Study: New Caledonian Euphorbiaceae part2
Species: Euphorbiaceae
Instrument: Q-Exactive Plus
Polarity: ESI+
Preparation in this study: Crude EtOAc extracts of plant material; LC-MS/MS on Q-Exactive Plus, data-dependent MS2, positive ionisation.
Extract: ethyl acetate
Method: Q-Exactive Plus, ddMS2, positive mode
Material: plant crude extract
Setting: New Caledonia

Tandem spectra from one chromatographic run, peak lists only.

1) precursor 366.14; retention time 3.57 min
ProductMz & Abundance \\
159.0415 & 1000 \\
160.0466 & 30 \\
245.0465 & 100 \\
337.1961 & 29 \\
351.1194 & 140 \\

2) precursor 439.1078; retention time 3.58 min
ProductMz & Abundance \\
192.9944 & 59 \\
194.9734 & 29 \\
208.9893 & 69 \\
223.0046 & 29 \\
297.9915 & 73 \\
313.0154 & 1000 \\
314.0194 & 105 \\
346.0494 & 30 \\
353.0465 & 78 \\
360.0265 & 72 \\
368.0317 & 65 \\
383.0570 & 360 \\
384.0587 & 26 \\
398.0815 & 21 \\
399.0874 & 72 \\
401.0678 & 28 \\
402.0742 & 29 \\
416.0896 & 76 \\

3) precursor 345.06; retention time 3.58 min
ProductMz & Abundance \\
106.0417 & 45 \\
123.0441 & 65 \\
131.0491 & 23 \\
137.0596 & 130 \\
138.0676 & 187 \\
139.0708 & 29 \\
175.0756 & 24 \\
189.0908 & 28 \\
285.0389 & 107 \\
286.0105 & 22 \\
301.0340 & 42 \\
312.0263 & 29 \\
313.0338 & 1000 \\
314.0383 & 148 \\
315.0132 & 124 \\
329.0288 & 73 \\
330.0365 & 913 \\
331.0402 & 96 \\
345.0600 & 718 \\

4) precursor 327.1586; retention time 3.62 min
ProductMz & Abundance \\
55.0548 & 55 \\
62.0190 & 30 \\
67.0547 & 53 \\
81.0700 & 99 \\
89.0599 & 31 \\
93.0700 & 44 \\
95.0491 & 53 \\
95.0856 & 36 \\
97.1013 & 97 \\
103.0545 & 120 \\
105.0700 & 111 \\
107.0857 & 57 \\
109.0648 & 53 \\
121.0648 & 57 \\
123.0804 & 65 \\
125.0961 & 117 \\
131.0490 & 323 \\
133.0648 & 475 \\
135.0801 & 190 \\
137.0595 & 1000 \\
138.0626 & 29 \\
145.0647 & 100 \\
145.1009 & 32 \\
151.0749 & 155 \\
163.0751 & 819 \\
175.0751 & 32 \\
245.0959 & 31 \\
273.8806 & 29 \\

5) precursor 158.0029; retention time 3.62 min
ProductMz & Abundance \\
55.9351 & 241 \\
63.0028 & 21 \\
72.9376 & 43 \\
73.9454 & 24 \\
74.9380 & 43 \\
76.9335 & 24 \\
78.9975 & 185 \\
88.9688 & 40 \\
89.9402 & 22 \\
90.9481 & 56 \\
97.0079 & 287 \\
106.9922 & 1000 \\
107.9506 & 45 \\
114.9716 & 33 \\
115.9642 & 116 \\
117.9349 & 28 \\
117.9596 & 68 \\
125.0025 & 932 \\
125.9610 & 25 \\
128.9507 & 299 \\
135.9452 & 150 \\
146.9612 & 74 \\
153.9558 & 41 \\

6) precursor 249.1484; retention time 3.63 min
ProductMz & Abundance \\
65.9887 & 119 \\
81.0703 & 81 \\
93.0700 & 64 \\
95.0859 & 49 \\
107.0859 & 339 \\
109.0649 & 49 \\
111.0443 & 48 \\
119.0856 & 131 \\
121.1011 & 277 \\
123.0441 & 250 \\
133.1010 & 58 \\
137.0596 & 1000 \\
147.1167 & 132 \\
151.0752 & 745 \\
152.0811 & 53 \\
161.0967 & 54 \\
175.0755 & 60 \\
175.1480 & 50 \\
185.1314 & 131 \\
185.9282 & 55 \\
188.9245 & 146 \\
189.0910 & 503 \\
203.9384 & 80 \\
205.1221 & 73 \\
208.9424 & 76 \\
226.9270 & 60 \\
231.1375 & 667 \\
249.1478 & 727 \\

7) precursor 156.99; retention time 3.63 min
ProductMz & Abundance \\
53.9398 & 35 \\
61.0113 & 26 \\
63.0026 & 20 \\
72.9377 & 26 \\
74.9380 & 189 \\
78.9975 & 162 \\
92.9485 & 60 \\
97.0079 & 319 \\
106.9922 & 940 \\
110.0715 & 28 \\
113.9638 & 26 \\
115.9642 & 591 \\
116.0052 & 26 \\
125.0026 & 1000 \\
126.9555 & 48 \\
133.9501 & 27 \\
133.9745 & 97 \\

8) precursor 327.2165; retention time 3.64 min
ProductMz & Abundance \\
55.0549 & 271 \\
67.0548 & 294 \\
69.0340 & 124 \\
79.0545 & 228 \\
81.0703 & 349 \\
83.0860 & 364 \\
93.0701 & 331 \\
95.0495 & 380 \\
95.0858 & 228 \\
97.1015 & 921 \\
105.0699 & 149 \\
107.0856 & 279 \\
109.1015 & 135 \\
119.0855 & 212 \\
121.1011 & 216 \\
123.0804 & 767 \\
123.1168 & 165 \\
125.0962 & 1000 \\
133.0647 & 265 \\
135.0803 & 172 \\
137.0597 & 370 \\
137.0959 & 115 \\
145.1009 & 153 \\
163.0747 & 329 \\
165.0910 & 146 \\
171.1014 & 145 \\
189.1122 & 321 \\
273.1840 & 210 \\

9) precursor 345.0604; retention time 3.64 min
ProductMz & Abundance \\
285.0384 & 112 \\
286.0424 & 22 \\
301.0342 & 42 \\
313.0339 & 1000 \\
314.0381 & 151 \\
315.0128 & 130 \\
329.0298 & 59 \\
330.0363 & 936 \\
331.0395 & 86 \\
345.0601 & 660 \\

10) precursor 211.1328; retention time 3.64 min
ProductMz & Abundance \\
55.0549 & 183 \\
57.0342 & 81 \\
67.0548 & 240 \\
69.0705 & 96 \\
79.0547 & 227 \\
81.0339 & 1000 \\
81.0703 & 280 \\
83.0496 & 419 \\
83.0860 & 388 \\
91.0546 & 222 \\
93.0702 & 197 \\
95.0494 & 306 \\
95.0859 & 129 \\
97.1014 & 112 \\
105.0702 & 217 \\
107.0493 & 114 \\
107.0856 & 103 \\
109.0651 & 80 \\
111.0805 & 102 \\
119.0855 & 214 \\
121.1014 & 107 \\
129.0699 & 134 \\
131.0855 & 117 \\
133.1010 & 160 \\
147.1167 & 168 \\
157.1010 & 187 \\
175.1116 & 149 \\
193.1221 & 143 \\

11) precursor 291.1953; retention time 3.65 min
ProductMz & Abundance \\
55.0549 & 369 \\
67.0548 & 540 \\
79.0546 & 538 \\
81.0703 & 902 \\
83.0859 & 346 \\
91.0546 & 315 \\
93.0702 & 724 \\
95.0494 & 394 \\
95.0857 & 429 \\
97.1016 & 532 \\
105.0701 & 438 \\
107.0856 & 583 \\
109.0650 & 374 \\
117.0698 & 332 \\
119.0855 & 996 \\
121.0650 & 314 \\
121.1013 & 287 \\
123.0804 & 532 \\
125.0959 & 460 \\
131.0856 & 392 \\
135.0804 & 605 \\
145.1011 & 604 \\
147.0802 & 771 \\
149.0961 & 301 \\
161.0959 & 313 \\
163.1113 & 339 \\
273.1844 & 730 \\
291.1951 & 1000 \\

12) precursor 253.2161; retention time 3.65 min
ProductMz & Abundance \\
55.0549 & 455 \\
57.0705 & 220 \\
67.0548 & 497 \\
69.0704 & 1000 \\
71.0497 & 122 \\
79.0547 & 182 \\
81.0703 & 899 \\
83.0859 & 793 \\
91.0545 & 146 \\
93.0701 & 323 \\
95.0858 & 808 \\
97.0651 & 156 \\
97.1015 & 586 \\
105.0702 & 154 \\
107.0858 & 287 \\
109.1013 & 480 \\
111.0807 & 149 \\
111.1170 & 142 \\
119.0856 & 241 \\
121.1012 & 564 \\
123.1167 & 205 \\
133.1011 & 319 \\
135.1167 & 453 \\
137.1324 & 116 \\
139.1115 & 136 \\
147.1166 & 250 \\
161.1325 & 198 \\
217.1945 & 230 \\

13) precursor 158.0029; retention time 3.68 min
ProductMz & Abundance \\
55.9351 & 192 \\
72.9377 & 34 \\
74.9381 & 47 \\
76.9335 & 30 \\
78.9976 & 187 \\
88.9689 & 36 \\
90.9481 & 44 \\
97.0080 & 236 \\
106.9923 & 1000 \\
107.9508 & 46 \\
114.9718 & 35 \\
115.9643 & 134 \\
117.9351 & 26 \\
117.9597 & 72 \\
125.0027 & 770 \\
128.9509 & 279 \\
135.9454 & 141 \\
146.9613 & 58 \\
153.9559 & 35 \\

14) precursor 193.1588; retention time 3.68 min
ProductMz & Abundance \\
58.0658 & 43 \\
67.0549 & 128 \\
69.0706 & 175 \\
79.0548 & 38 \\
81.0704 & 325 \\
91.0548 & 94 \\
93.0702 & 540 \\
95.0494 & 68 \\
95.0859 & 308 \\
105.0702 & 150 \\
107.0859 & 461 \\
107.9601 & 149 \\
109.0650 & 192 \\
109.1012 & 144 \\
119.0858 & 248 \\
121.1015 & 42 \\
123.1169 & 170 \\
133.0649 & 82 \\
133.1013 & 311 \\
135.0443 & 196 \\
135.1169 & 1000 \\
136.1203 & 89 \\
137.0964 & 113 \\
147.1170 & 96 \\
149.1323 & 45 \\
175.1479 & 413 \\
188.9248 & 39 \\
193.1588 & 324 \\

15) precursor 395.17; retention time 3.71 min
ProductMz & Abundance \\
98.0969 & 1000 \\
182.1540 & 135 \\
311.1174 & 532 \\
312.1211 & 41 \\
395.1731 & 34 \\

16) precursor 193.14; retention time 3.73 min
ProductMz & Abundance \\
72.0449 & 43 \\
100.0760 & 79 \\
119.0493 & 1000 \\
120.0526 & 163 \\
193.1417 & 115 \\

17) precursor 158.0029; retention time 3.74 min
ProductMz & Abundance \\
55.9350 & 226 \\
63.0027 & 25 \\
72.9376 & 37 \\
74.9380 & 53 \\
76.9334 & 24 \\
78.9975 & 182 \\
88.9688 & 39 \\
90.9480 & 48 \\
97.0079 & 251 \\
106.9921 & 1000 \\
107.9506 & 43 \\
114.9717 & 33 \\
115.9642 & 125 \\
117.9350 & 27 \\
117.9595 & 75 \\
125.0025 & 830 \\
128.9507 & 280 \\
135.9452 & 134 \\
146.9611 & 58 \\
153.9557 & 39 \\

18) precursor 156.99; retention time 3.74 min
ProductMz & Abundance \\
53.9397 & 39 \\
61.0113 & 27 \\
63.0027 & 23 \\
72.9377 & 27 \\
74.9381 & 195 \\
78.9975 & 174 \\
92.9484 & 65 \\
97.0079 & 296 \\
106.9922 & 938 \\
113.9640 & 26 \\
114.9661 & 23 \\
115.9642 & 653 \\
125.0026 & 1000 \\
126.9554 & 56 \\
133.9502 & 26 \\
133.9746 & 113 \\

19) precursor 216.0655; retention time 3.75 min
ProductMz & Abundance \\
61.0112 & 48 \\
65.8861 & 6 \\
65.8892 & 7 \\
79.0215 & 7 \\
105.0700 & 6 \\
119.0854 & 6 \\
133.1009 & 7 \\
139.0000 & 19 \\
145.1013 & 7 \\
157.0108 & 290 \\
159.1167 & 21 \\
174.9848 & 21 \\
192.9773 & 6 \\
201.0418 & 105 \\
216.0653 & 1000 \\

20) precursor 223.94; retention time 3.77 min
ProductMz & Abundance \\
55.9350 & 136 \\
61.0112 & 90 \\
62.0191 & 1000 \\
71.9298 & 141 \\
72.9378 & 92 \\
87.9070 & 35 \\
89.9401 & 36 \\
90.9481 & 92 \\
93.0702 & 228 \\
95.0856 & 41 \\
102.9484 & 46 \\
107.0857 & 34 \\
118.9250 & 117 \\
121.0646 & 152 \\
133.1015 & 33 \\
134.9557 & 50 \\
137.0118 & 123 \\
137.9646 & 83 \\
146.9967 & 40 \\
150.9517 & 37 \\
153.9592 & 52 \\
155.9746 & 589 \\
156.9836 & 161 \\
159.9453 & 80 \\
165.0065 & 311 \\
165.0547 & 252 \\
177.9563 & 400 \\
200.9719 & 82 \\

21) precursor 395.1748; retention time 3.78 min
ProductMz & Abundance \\
98.0967 & 1000 \\
99.1001 & 40 \\
182.1536 & 165 \\
311.1164 & 592 \\
312.1203 & 49 \\
395.1777 & 70 \\

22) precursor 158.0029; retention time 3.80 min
ProductMz & Abundance \\
55.9351 & 233 \\
72.9377 & 41 \\
74.9381 & 53 \\
76.9335 & 28 \\
78.9975 & 192 \\
88.9688 & 39 \\
89.9402 & 20 \\
90.9481 & 53 \\
97.0079 & 288 \\
106.9922 & 1000 \\
107.9506 & 43 \\
114.9717 & 32 \\
115.9642 & 134 \\
117.9351 & 24 \\
117.9596 & 91 \\
125.0026 & 933 \\
128.9508 & 271 \\
133.9746 & 26 \\
135.9453 & 135 \\
146.9612 & 67 \\
153.9558 & 42 \\
158.0023 & 21 \\

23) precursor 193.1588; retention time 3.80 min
ProductMz & Abundance \\
58.0657 & 61 \\
65.0408 & 99 \\
71.0496 & 101 \\
79.0546 & 54 \\
81.0702 & 176 \\
93.0702 & 202 \\
95.0859 & 177 \\
105.0701 & 215 \\
107.0858 & 626 \\
107.9598 & 68 \\
109.0649 & 65 \\
109.1018 & 88 \\
111.0805 & 185 \\
119.0492 & 234 \\
119.0856 & 348 \\
121.1010 & 78 \\
123.0804 & 137 \\
123.1169 & 106 \\
133.1010 & 397 \\
135.0439 & 92 \\
135.1168 & 1000 \\
136.1200 & 69 \\
137.0116 & 47 \\
137.0961 & 201 \\
147.1165 & 68 \\
175.1480 & 698 \\
176.1512 & 57 \\
193.1585 & 745 \\

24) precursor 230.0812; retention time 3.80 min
ProductMz & Abundance \\
57.0705 & 6 \\
215.0574 & 108 \\
216.0606 & 9 \\
230.0809 & 1000 \\

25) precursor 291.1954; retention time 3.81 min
ProductMz & Abundance \\
57.0342 & 393 \\
67.0548 & 218 \\
69.0704 & 112 \\
79.0547 & 198 \\
81.0704 & 305 \\
91.0546 & 202 \\
93.0701 & 359 \\
95.0857 & 311 \\
105.0702 & 211 \\
107.0495 & 199 \\
107.0855 & 324 \\
109.0650 & 497 \\
111.0807 & 404 \\
119.0857 & 262 \\
121.1013 & 279 \\
123.0806 & 277 \\
131.0857 & 275 \\
133.1013 & 242 \\
135.0805 & 697 \\
143.0857 & 112 \\
145.1010 & 283 \\
147.0801 & 213 \\
149.0958 & 334 \\
151.0751 & 1000 \\
161.0961 & 260 \\
189.1274 & 310 \\
207.1381 & 693 \\
291.1951 & 290 \\

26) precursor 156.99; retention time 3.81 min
ProductMz & Abundance \\
53.9398 & 34 \\
61.0113 & 25 \\
72.9376 & 34 \\
74.9381 & 236 \\
78.9975 & 198 \\
92.9484 & 81 \\
97.0079 & 312 \\
106.9922 & 959 \\
110.0714 & 24 \\
113.9638 & 35 \\
114.9658 & 27 \\
115.9642 & 717 \\
116.0055 & 28 \\
125.0026 & 1000 \\
126.9555 & 53 \\
130.0080 & 23 \\
133.9501 & 20 \\
133.9745 & 136 \\

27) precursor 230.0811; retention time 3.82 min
ProductMz & Abundance \\
187.0627 & 7 \\
215.0575 & 160 \\
216.0608 & 35 \\
230.0809 & 1000 \\

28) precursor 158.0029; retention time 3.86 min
ProductMz & Abundance \\
55.9351 & 218 \\
72.9376 & 34 \\
74.9380 & 51 \\
76.9335 & 26 \\
78.9975 & 193 \\
88.9688 & 33 \\
90.9480 & 48 \\
97.0079 & 265 \\
106.9921 & 1000 \\
107.9506 & 40 \\
114.9719 & 30 \\
115.9642 & 131 \\
117.9349 & 22 \\
117.9596 & 78 \\
125.0025 & 864 \\
128.9507 & 277 \\
135.9452 & 127 \\
146.9611 & 61 \\
153.9556 & 38 \\

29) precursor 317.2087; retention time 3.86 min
ProductMz & Abundance \\
55.9351 & 45 \\
65.8821 & 41 \\
65.8868 & 85 \\
65.8900 & 41 \\
95.0855 & 47 \\
140.9866 & 33 \\
145.8229 & 32 \\
155.9754 & 36 \\
162.8727 & 34 \\
177.0547 & 46 \\
217.1201 & 158 \\
277.0545 & 44 \\
294.9536 & 81 \\
317.2080 & 1000 \\

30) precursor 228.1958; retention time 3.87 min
ProductMz & Abundance \\
55.0549 & 168 \\
57.0706 & 37 \\
67.0548 & 437 \\
69.0704 & 182 \\
71.0497 & 37 \\
81.0704 & 468 \\
83.0860 & 412 \\
85.0651 & 34 \\
91.0549 & 34 \\
93.0702 & 97 \\
95.0858 & 1000 \\
97.0652 & 76 \\
97.1014 & 237 \\
105.0702 & 44 \\
107.0857 & 38 \\
109.1014 & 579 \\
111.0804 & 38 \\
119.0855 & 119 \\
121.1013 & 44 \\
123.1168 & 109 \\
133.1012 & 127 \\
137.0963 & 30 \\
142.9498 & 42 \\
147.1164 & 76 \\
149.1323 & 41 \\
175.1479 & 195 \\
210.1854 & 35 \\
212.0650 & 212 \\

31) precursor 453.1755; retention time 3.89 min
ProductMz & Abundance \\
55.0549 & 86 \\
64.0084 & 34 \\
73.0289 & 23 \\
83.0496 & 165 \\
111.0443 & 225 \\
113.0599 & 39 \\
127.0754 & 84 \\
133.0285 & 33 \\
149.0232 & 338 \\
155.0701 & 938 \\
156.0735 & 48 \\
177.0543 & 24 \\
193.0494 & 1000 \\
194.0527 & 77 \\
237.0755 & 320 \\
238.0789 & 24 \\
255.0862 & 134 \\
281.1016 & 241 \\
282.1041 & 23 \\
409.1498 & 38 \\
453.1758 & 21 \\

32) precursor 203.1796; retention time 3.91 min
ProductMz & Abundance \\
55.0549 & 40 \\
63.9654 & 71 \\
67.0549 & 61 \\
69.0705 & 85 \\
81.0704 & 237 \\
83.0859 & 33 \\
84.9602 & 154 \\
91.0545 & 48 \\
93.0703 & 168 \\
95.0859 & 585 \\
96.0891 & 28 \\
105.0702 & 328 \\
107.0859 & 372 \\
109.1015 & 495 \\
110.1048 & 33 \\
119.0857 & 606 \\
120.0889 & 31 \\
121.1014 & 200 \\
123.1169 & 97 \\
133.1012 & 346 \\
135.1168 & 45 \\
147.1169 & 516 \\
148.1201 & 43 \\
161.1325 & 240 \\
162.9733 & 31 \\
175.1481 & 223 \\
180.9838 & 33 \\
203.1795 & 1000 \\

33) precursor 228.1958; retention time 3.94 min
ProductMz & Abundance \\
55.0549 & 233 \\
57.0706 & 38 \\
65.8814 & 35 \\
65.8862 & 44 \\
67.0548 & 353 \\
69.0704 & 263 \\
81.0703 & 469 \\
83.0860 & 327 \\
91.0546 & 35 \\
93.0702 & 86 \\
95.0859 & 1000 \\
96.0894 & 41 \\
97.0655 & 32 \\
97.1017 & 209 \\
105.0701 & 34 \\
107.0859 & 39 \\
109.1015 & 551 \\
110.1046 & 38 \\
111.0803 & 47 \\
119.0858 & 127 \\
123.0804 & 39 \\
123.1172 & 49 \\
133.1011 & 128 \\
137.0952 & 34 \\
142.9504 & 54 \\
175.1479 & 226 \\
201.1289 & 33 \\
212.0658 & 45 \\

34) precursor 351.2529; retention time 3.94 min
ProductMz & Abundance \\
67.0547 & 416 \\
69.0704 & 154 \\
79.0547 & 441 \\
81.0703 & 573 \\
91.0546 & 455 \\
93.0702 & 790 \\
95.0858 & 474 \\
105.0701 & 558 \\
107.0858 & 529 \\
109.1014 & 228 \\
117.0699 & 188 \\
119.0857 & 956 \\
121.1013 & 672 \\
131.0857 & 274 \\
133.1012 & 821 \\
135.1167 & 685 \\
145.1012 & 394 \\
147.1167 & 1000 \\
149.1321 & 333 \\
157.1011 & 177 \\
159.1167 & 353 \\
161.1321 & 592 \\
171.1165 & 232 \\
173.1326 & 185 \\
175.1480 & 388 \\
185.1325 & 307 \\
241.1947 & 257 \\
259.2052 & 969 \\

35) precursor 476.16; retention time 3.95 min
ProductMz & Abundance \\
139.1170 & 56 \\
175.1113 & 60 \\
305.8232 & 73 \\
476.1597 & 1000 \\

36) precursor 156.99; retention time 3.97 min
ProductMz & Abundance \\
53.9398 & 31 \\
72.9376 & 32 \\
74.9380 & 238 \\
78.9974 & 187 \\
92.9484 & 74 \\
95.0494 & 38 \\
97.0079 & 315 \\
102.0916 & 59 \\
106.9921 & 982 \\
110.0715 & 29 \\
113.9639 & 27 \\
114.9668 & 21 \\
115.9641 & 754 \\
125.0025 & 1000 \\
126.9555 & 50 \\
130.0080 & 20 \\
133.9500 & 26 \\
133.9744 & 123 \\
141.0004 & 21 \\

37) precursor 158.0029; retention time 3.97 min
ProductMz & Abundance \\
55.9351 & 187 \\
57.0705 & 27 \\
63.0027 & 22 \\
72.9377 & 33 \\
74.9380 & 50 \\
76.9335 & 28 \\
78.9975 & 199 \\
88.9687 & 33 \\
90.9480 & 41 \\
95.0495 & 38 \\
97.0079 & 262 \\
102.0916 & 103 \\
106.9921 & 1000 \\
107.9506 & 33 \\
114.9715 & 31 \\
115.9642 & 129 \\
117.9348 & 26 \\
117.9595 & 80 \\
125.0025 & 840 \\
125.9611 & 21 \\
128.9507 & 248 \\
135.9452 & 126 \\
146.9611 & 56 \\
153.9557 & 34 \\

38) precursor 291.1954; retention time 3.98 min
ProductMz & Abundance \\
55.0548 & 127 \\
57.0340 & 146 \\
69.0706 & 111 \\
81.0704 & 211 \\
83.0858 & 188 \\
91.0545 & 114 \\
93.0701 & 217 \\
95.0858 & 171 \\
105.0700 & 125 \\
107.0493 & 139 \\
107.0856 & 185 \\
109.0651 & 202 \\
109.1012 & 131 \\
111.0806 & 434 \\
119.0854 & 215 \\
121.1012 & 133 \\
123.0807 & 199 \\
131.0855 & 116 \\
133.1011 & 147 \\
135.0805 & 335 \\
145.1010 & 206 \\
147.0804 & 118 \\
149.0957 & 198 \\
151.0753 & 1000 \\
189.1269 & 397 \\
191.1423 & 208 \\
207.1378 & 640 \\
233.1535 & 230 \\

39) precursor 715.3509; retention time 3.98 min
ProductMz & Abundance \\
61.9290 & 21 \\
64.9977 & 180 \\
244.9426 & 24 \\
347.0941 & 126 \\
363.0901 & 112 \\
391.2444 & 38 \\
437.1268 & 41 \\
443.2260 & 53 \\
493.1507 & 189 \\
506.4537 & 23 \\
507.1667 & 100 \\
549.2160 & 35 \\
553.2973 & 972 \\
554.3008 & 135 \\
558.6496 & 25 \\
605.2745 & 95 \\
664.7695 & 30 \\
715.3504 & 1000 \\

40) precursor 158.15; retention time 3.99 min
ProductMz & Abundance \\
55.9351 & 230 \\
57.0705 & 22 \\
63.0028 & 24 \\
72.9377 & 34 \\
76.9335 & 38 \\
78.9975 & 198 \\
88.9689 & 37 \\
90.9481 & 59 \\
95.0496 & 29 \\
97.0079 & 299 \\
102.0916 & 93 \\
106.9922 & 1000 \\
107.9506 & 51 \\
114.9716 & 39 \\
117.9350 & 25 \\
117.9596 & 113 \\
125.0026 & 922 \\
125.9611 & 23 \\
128.9508 & 306 \\
135.9453 & 148 \\
146.9612 & 85 \\
153.9557 & 46 \\
158.1538 & 199 \\

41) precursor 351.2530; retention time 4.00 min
ProductMz & Abundance \\
67.0547 & 399 \\
69.0704 & 167 \\
79.0546 & 317 \\
81.0703 & 454 \\
91.0546 & 328 \\
93.0702 & 711 \\
95.0858 & 476 \\
105.0701 & 495 \\
107.0858 & 602 \\
119.0857 & 751 \\
121.1014 & 563 \\
131.0853 & 332 \\
133.1012 & 821 \\
135.1169 & 600 \\
143.0853 & 144 \\
145.1010 & 416 \\
147.1166 & 961 \\
149.1322 & 396 \\
157.1016 & 156 \\
159.1168 & 330 \\
161.1322 & 599 \\
171.1170 & 274 \\
173.1324 & 168 \\
175.1473 & 378 \\
185.1322 & 332 \\
199.1481 & 162 \\
241.1938 & 257 \\
259.2053 & 1000 \\

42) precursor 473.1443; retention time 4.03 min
ProductMz & Abundance \\
133.0285 & 33 \\
149.0232 & 1000 \\
150.0266 & 67 \\
175.0388 & 151 \\
193.0493 & 483 \\
194.0527 & 40 \\
219.0649 & 32 \\
263.0921 & 26 \\
341.0652 & 546 \\
342.0685 & 54 \\
359.0755 & 306 \\
360.0786 & 40 \\
385.0913 & 531 \\
386.0956 & 86 \\
429.1177 & 248 \\
430.1200 & 40 \\
473.1440 & 65 \\

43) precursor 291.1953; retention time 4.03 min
ProductMz & Abundance \\
55.0185 & 161 \\
55.0549 & 241 \\
57.0342 & 266 \\
67.0547 & 232 \\
79.0547 & 299 \\
81.0704 & 447 \\
83.0861 & 164 \\
91.0545 & 179 \\
93.0702 & 273 \\
95.0859 & 235 \\
97.1016 & 181 \\
105.0700 & 255 \\
107.0858 & 342 \\
109.0651 & 422 \\
117.0701 & 301 \\
119.0857 & 463 \\
121.0648 & 208 \\
131.0856 & 298 \\
135.0804 & 1000 \\
143.0855 & 185 \\
145.1012 & 361 \\
147.0805 & 405 \\
149.0960 & 186 \\
157.1013 & 173 \\
161.0960 & 245 \\
217.1585 & 181 \\
273.1845 & 230 \\
291.1958 & 175 \\

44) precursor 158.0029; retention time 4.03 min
ProductMz & Abundance \\
55.9351 & 188 \\
57.0706 & 21 \\
63.0028 & 22 \\
63.9339 & 30 \\
72.9377 & 33 \\
74.9381 & 54 \\
76.9335 & 27 \\
78.9975 & 204 \\
88.9688 & 33 \\
90.9481 & 40 \\
97.0080 & 249 \\
102.0917 & 67 \\
106.9922 & 1000 \\
107.9508 & 39 \\
114.9717 & 27 \\
115.9643 & 150 \\
117.9350 & 26 \\
117.9597 & 88 \\
125.0026 & 845 \\
128.9508 & 252 \\
130.0078 & 23 \\
135.9453 & 119 \\
146.9613 & 59 \\
153.9559 & 35 \\
158.0028 & 20 \\

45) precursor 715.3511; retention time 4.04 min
ProductMz & Abundance \\
105.0715 & 23 \\
347.0930 & 175 \\
363.0881 & 100 \\
391.2430 & 47 \\
483.2184 & 41 \\
493.1542 & 48 \\
553.2981 & 953 \\
554.2995 & 117 \\
577.2449 & 32 \\
577.4050 & 24 \\
645.2642 & 39 \\
715.3499 & 1000 \\

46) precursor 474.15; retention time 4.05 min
ProductMz & Abundance \\
133.0284 & 33 \\
149.0232 & 1000 \\
150.0264 & 122 \\
175.0385 & 126 \\
193.0493 & 490 \\
194.0526 & 83 \\
219.0651 & 29 \\
341.0652 & 483 \\
342.0689 & 176 \\
359.0752 & 266 \\
360.0787 & 89 \\
385.0913 & 435 \\
386.0946 & 180 \\
387.0979 & 27 \\
429.1183 & 161 \\
430.1220 & 85 \\

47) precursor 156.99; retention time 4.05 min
ProductMz & Abundance \\
53.9398 & 31 \\
72.9376 & 25 \\
74.9381 & 220 \\
78.9975 & 168 \\
92.9485 & 77 \\
97.0079 & 303 \\
102.0917 & 35 \\
106.9922 & 967 \\
110.0715 & 27 \\
113.9638 & 27 \\
115.9642 & 750 \\
125.0026 & 1000 \\
126.9556 & 46 \\
133.9745 & 133 \\

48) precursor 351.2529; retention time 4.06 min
ProductMz & Abundance \\
55.0548 & 177 \\
67.0548 & 413 \\
79.0547 & 425 \\
81.0703 & 679 \\
91.0544 & 382 \\
93.0702 & 828 \\
95.0858 & 557 \\
105.0701 & 510 \\
107.0856 & 580 \\
109.1014 & 319 \\
117.0699 & 217 \\
119.0855 & 749 \\
121.1013 & 635 \\
131.0856 & 241 \\
133.1011 & 904 \\
135.1167 & 566 \\
145.1013 & 360 \\
147.1166 & 996 \\
149.1323 & 380 \\
157.1010 & 194 \\
159.1163 & 247 \\
161.1323 & 627 \\
171.1170 & 352 \\
173.1324 & 220 \\
175.1479 & 398 \\
185.1321 & 275 \\
241.1943 & 313 \\
259.2053 & 1000 \\

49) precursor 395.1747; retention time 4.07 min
ProductMz & Abundance \\
57.0704 & 22 \\
98.0967 & 1000 \\
182.1533 & 159 \\
311.1165 & 492 \\
312.1183 & 21 \\
395.1755 & 32 \\

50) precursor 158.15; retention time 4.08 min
ProductMz & Abundance \\
55.9351 & 251 \\
72.9377 & 37 \\
76.9334 & 34 \\
78.9975 & 187 \\
88.9688 & 40 \\
89.9401 & 21 \\
90.9480 & 49 \\
97.0079 & 297 \\
102.0916 & 65 \\
106.9921 & 1000 \\
107.9505 & 47 \\
114.9716 & 27 \\
117.9349 & 25 \\
117.9596 & 121 \\
125.0025 & 975 \\
125.9612 & 23 \\
128.9507 & 301 \\
135.9452 & 149 \\
146.9611 & 79 \\
153.9557 & 44 \\
158.1537 & 134 \\

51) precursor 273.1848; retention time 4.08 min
ProductMz & Abundance \\
55.0550 & 178 \\
57.0342 & 419 \\
69.0704 & 352 \\
81.0702 & 179 \\
83.0859 & 169 \\
93.0701 & 199 \\
95.0858 & 197 \\
105.0701 & 228 \\
109.0650 & 471 \\
117.0700 & 403 \\
119.0856 & 209 \\
129.0697 & 174 \\
131.0855 & 563 \\
133.1010 & 167 \\
135.0804 & 179 \\
143.0853 & 274 \\
145.1011 & 868 \\
147.0804 & 317 \\
157.1010 & 550 \\
159.1166 & 372 \\
161.0959 & 373 \\
171.1167 & 253 \\
173.1320 & 205 \\
203.1064 & 672 \\
213.1636 & 562 \\
217.1225 & 165 \\
231.1741 & 480 \\
273.1847 & 1000 \\
